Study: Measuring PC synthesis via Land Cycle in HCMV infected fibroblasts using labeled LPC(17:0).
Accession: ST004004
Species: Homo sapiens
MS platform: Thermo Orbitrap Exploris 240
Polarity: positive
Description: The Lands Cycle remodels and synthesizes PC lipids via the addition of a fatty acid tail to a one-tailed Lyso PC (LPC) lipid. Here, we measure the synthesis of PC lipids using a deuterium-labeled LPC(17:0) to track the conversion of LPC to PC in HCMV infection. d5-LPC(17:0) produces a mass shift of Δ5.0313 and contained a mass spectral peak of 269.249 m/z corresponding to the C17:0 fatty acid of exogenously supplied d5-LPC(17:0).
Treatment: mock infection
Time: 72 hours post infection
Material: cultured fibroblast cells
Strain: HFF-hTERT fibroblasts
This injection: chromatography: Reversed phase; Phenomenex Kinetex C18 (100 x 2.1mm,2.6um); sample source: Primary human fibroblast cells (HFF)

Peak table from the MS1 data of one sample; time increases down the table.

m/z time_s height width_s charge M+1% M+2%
826.509 439 3.0e5 8 - - -
1460.070 439 2.5e5 4 1 88 -
381.167 439 2.5e5 111 - - -
853.568 439 2.4e5 14 - - -
541.446 440 5.9e5 6 1 40 -
686.199 440 3.5e5 12 - - -
853.527 440 3.1e5 8 - - -
572.488 440 2.5e5 11 - - -
483.272 440 2.4e5 23 - - -
728.558 440 1.9e5 21 - - -
934.636 441 3.1e5 3 - - -
1485.069 441 2.4e5 6 - - -
835.525 441 1.9e5 14 - - -
624.215 441 1.8e5 9 - - -
782.555 442 6.1e5 7 - - -
679.598 442 5.8e5 6 1 64 -
792.492 442 4.4e5 4 - - -
830.566 442 3.8e5 14 - - -
613.518 442 3.3e5 4 - - -
789.556 442 2.7e5 6 - - -
590.522 442 2.6e5 7 - - -
1531.056 442 2.1e5 6 - - -
1508.065 442 1.6e5 6 - - -
828.574 442 3.9e5 16 - - -
586.487 442 2.0e5 7 - - -
904.524 442 1.6e5 6 - - -
768.490 443 6.2e5 6 - - -
692.558 443 6.0e5 16 1 59 -
264.268 443 5.1e5 3 - - -
847.597 445 4.6e5 10 - - -
1132.771 445 4.5e5 6 1 83 -
1442.059 445 3.7e5 4 1 96 -
624.236 445 2.3e5 5 - - -
582.550 446 4.6e5 7 - - -
607.391 446 4.2e5 3 - - -
1499.083 446 4.2e5 5 - - -
708.494 446 3.8e5 4 - - -
1519.146 446 3.3e5 4 - - -
707.491 446 3.2e5 4 - - -
1488.090 446 2.9e5 4 - - -
1154.753 446 2.5e5 5 - - -
1498.078 446 2.3e5 8 - - -
624.223 446 1.7e5 8 - - -
687.200 446 1.3e5 6 - - -
810.539 446 5.9e5 6 - - -
818.566 446 5.8e5 11 1 65 -
209.117 446 5.5e5 235 - - -
816.574 446 3.7e5 15 - - -
863.556 446 3.5e5 9 - - -
1464.089 446 2.2e5 5 - - -
228.967 446 2.2e5 14 - - -
819.657 447 3.9e5 6 - - -
1490.112 447 2.9e5 6 - - -
666.687 448 4.7e5 6 - - -
756.493 448 4.7e5 6 - - -
790.573 448 4.4e5 16 - - -
395.226 448 2.4e5 11 - - -
1287.827 449 6.3e5 4 - - -
839.631 449 3.7e5 9 - - -
453.393 449 2.3e5 13 - - -
1337.866 450 5.6e5 4 - - -
722.509 450 2.2e5 10 - - -
572.436 450 1.9e5 5 - - -
1120.771 450 6.1e5 6 1 87 -
794.506 450 4.4e5 4 - - -
1142.751 450 3.6e5 4 - - -
862.553 451 6.1e5 13 - - -
868.546 451 2.6e5 7 - - -
780.589 452 6.0e5 14 - - -
778.073 452 3.4e5 5 - - -
414.269 452 2.6e5 5 - - -
1525.194 453 5.2e5 10 1 89 68
783.636 453 4.0e5 8 - - -
707.577 453 3.9e5 11 - - -
1509.162 453 3.8e5 5 1 96 64
1521.160 453 3.7e5 12 - - -
624.236 453 3.1e5 6 - - -
785.082 454 5.6e5 8 - - -
814.534 454 5.5e5 6 - - -
788.099 454 4.3e5 9 - - -
522.524 454 3.5e5 3 - - -
228.965 454 3.2e5 15 - - -
1505.133 454 3.2e5 5 - - -
1529.133 454 2.3e5 7 - - -
867.543 454 4.9e5 9 - - -
872.574 455 5.4e5 10 - - -
1530.225 455 3.5e5 7 - - -
845.556 455 3.3e5 8 - - -
1533.160 455 3.3e5 5 - - -
526.316 455 2.3e5 19 - - -
804.574 456 5.9e5 10 - - -
627.534 456 4.9e5 4 - - -
817.637 456 4.7e5 10 - - -
786.086 456 3.6e5 11 - - -
726.588 457 2.3e5 8 - - -
1552.213 457 2.0e5 6 - - -
578.531 458 5.7e5 3 - - -
782.507 458 5.6e5 5 1 52 -
679.651 458 3.7e5 3 - - -
516.514 458 5.2e5 3 - - -
762.529 458 3.6e5 6 - - -
813.543 458 2.4e5 10 - - -
654.649 459 4.5e5 3 - - -
1500.098 459 2.5e5 5 - - -
776.500 459 2.1e5 4 - - -
1497.161 460 6.0e5 3 - - -
1493.130 460 5.8e5 4 1 110 -
1470.090 460 5.3e5 4 1 122 -
833.673 460 4.4e5 6 - - -
1489.100 460 4.0e5 5 - - -
771.636 460 3.9e5 10 - - -
1515.113 460 3.7e5 4 - - -
816.588 460 2.5e5 13 - - -
228.966 460 2.2e5 15 - - -
1508.096 460 1.8e5 7 - - -
770.507 461 6.2e5 6 1 44 -
624.640 461 4.6e5 3 - - -
596.566 461 3.5e5 6 - - -
1492.071 461 3.4e5 3 - - -
816.550 461 3.3e5 7 - - -
624.218 461 2.1e5 7 - - -
824.555 462 3.7e5 11 - - -
381.167 462 2.9e5 9 - - -
464.264 462 2.0e5 8 - - -
804.550 463 3.2e5 7 - - -
808.522 463 2.7e5 5 - - -
502.410 463 2.1e5 32 - - -
696.613 464 5.1e5 6 1 58 -
796.610 464 3.8e5 10 - - -
1200.777 464 3.5e5 4 - - -
746.507 465 5.3e5 6 - - -
377.215 465 2.5e5 9 - - -
1196.823 466 4.0e5 3 - - -
636.592 466 3.7e5 4 - - -
853.646 466 2.6e5 14 - - -
742.535 466 1.8e5 3 - - -
870.603 467 5.6e5 11 - - -
841.646 467 3.3e5 13 - - -
838.621 467 3.2e5 8 - - -
860.573 467 1.9e5 12 - - -
855.542 467 1.8e5 12 - - -
568.566 467 1.6e5 10 - - -
812.555 468 5.8e5 7 1 60 -
881.559 468 5.6e5 9 - - -
769.592 468 5.4e5 20 - - -
817.587 468 4.7e5 12 1 66 -
865.572 468 4.6e5 10 - - -
466.259 468 3.0e5 35 - - -
802.532 468 2.9e5 6 - - -
802.114 468 2.1e5 9 - - -
624.223 468 1.4e5 7 - - -
799.096 469 4.7e5 8 1 54 -
580.547 469 3.9e5 3 - - -
820.621 469 2.5e5 26 - - -
886.590 469 5.3e5 6 1 73 -
1132.768 469 3.5e5 4 - - -
1111.790 469 2.8e5 3 - - -
937.588 469 2.7e5 8 - - -
805.554 469 1.6e5 8 - - -
837.618 470 5.9e5 10 - - -
859.571 470 4.1e5 10 - - -
882.562 470 3.1e5 6 - - -
797.083 470 2.9e5 8 - - -
772.523 470 2.4e5 6 - - -
755.575 470 1.9e5 6 - - -
690.542 471 5.1e5 2 - - -
806.605 471 3.8e5 11 - - -
854.540 471 3.3e5 11 - - -
560.479 471 1.7e5 7 - - -
687.200 471 1.3e5 6 - - -
569.477 472 6.0e5 6 - - -
1154.973 472 5.4e5 3 - - -
1158.784 472 5.1e5 5 1 75 -
1339.882 472 4.8e5 3 1 42 -
1361.864 472 3.4e5 3 1 80 -
341.269 472 1.9e5 13 - - -
814.532 473 4.1e5 7 1 56 -
796.522 473 3.8e5 10 1 63 -
1493.134 473 1.4e5 3 - - -
605.550 474 5.4e5 6 1 54 -
609.592 474 4.0e5 4 - - -
790.573 474 3.6e5 6 1 41 -
692.558 474 3.6e5 6 - - -
494.411 474 1.7e5 5 - - -
858.519 474 1.4e5 6 - - -
763.728 475 2.9e5 5 1 74 -
572.488 475 2.6e5 19 - - -
772.611 475 2.3e5 6 - - -
562.410 475 2.3e5 23 - - -
339.345 475 1.6e5 4 - - -
460.306 475 1.4e5 6 - - -
624.211 475 1.1e5 5 - - -
994.715 476 5.4e5 6 1 96 -
1170.784 476 4.9e5 4 1 74 -
684.589 476 2.0e5 3 1 70 -
380.352 476 2.0e5 7 - - -
520.436 476 1.4e5 23 - - -
784.523 477 5.8e5 6 1 46 -
523.472 477 2.9e5 5 - - -
777.546 477 1.3e5 13 - - -
